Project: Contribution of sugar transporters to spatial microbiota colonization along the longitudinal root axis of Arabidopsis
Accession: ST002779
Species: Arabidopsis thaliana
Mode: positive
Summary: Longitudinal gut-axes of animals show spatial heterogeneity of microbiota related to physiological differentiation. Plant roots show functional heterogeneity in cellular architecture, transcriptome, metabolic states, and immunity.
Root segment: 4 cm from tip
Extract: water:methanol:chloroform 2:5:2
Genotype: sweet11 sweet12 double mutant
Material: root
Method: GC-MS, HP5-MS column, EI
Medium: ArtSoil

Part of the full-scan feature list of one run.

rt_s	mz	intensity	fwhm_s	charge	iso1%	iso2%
413	122.1	1.0e4	1	-	-	-
413	123.1	6.8e3	1	-	-	-
413	112.1	4.8e3	2	-	-	-
413	108.0	4.3e3	2	-	-	-
413	70.0	3.9e3	2	-	-	-
413	109.0	2.3e3	2	-	-	-
413	168.1	1.5e3	2	-	-	-
415	325.1	5.3e3	1	1	29	24
415	265.0	3.0e3	2	1	27	-
415	248.9	1.6e3	2	-	-	-
415	146.1	2.0e3	3	-	-	-
416	228.0	7.8e3	1	1	19	8
416	129.0	3.3e3	2	-	-	-
416	126.1	1.4e4	2	-	-	-
416	82.1	1.3e4	1	-	-	-
416	96.1	1.1e4	2	-	-	-
416	138.1	8.1e3	1	-	-	-
416	122.1	8.1e3	1	-	-	-
416	67.0	8.0e3	2	-	-	-
416	95.1	7.6e3	1	-	-	-
416	123.1	7.1e3	1	-	-	-
416	141.1	7.0e3	1	-	-	-
416	94.0	6.1e3	2	-	-	-
416	68.0	5.5e3	1	-	-	-
416	108.1	4.5e3	2	-	-	-
416	93.0	4.2e3	2	-	-	-
416	121.1	3.3e3	1	-	-	-
416	105.0	3.2e3	2	-	-	-
416	140.1	3.2e3	1	-	-	-
416	101.0	2.6e3	2	-	-	-
416	65.0	2.4e3	2	-	-	-
417	124.1	9.8e3	2	1	16	-
417	81.1	9.7e3	2	-	-	-
417	80.0	6.7e3	2	-	-	-
417	111.1	4.6e3	2	-	-	-
417	70.0	4.4e3	2	-	-	-
417	112.1	4.2e3	2	-	-	-
418	168.0	2.8e3	2	-	-	-
418	251.1	1.1e4	2	1	23	-
418	182.0	2.7e3	2	-	-	-
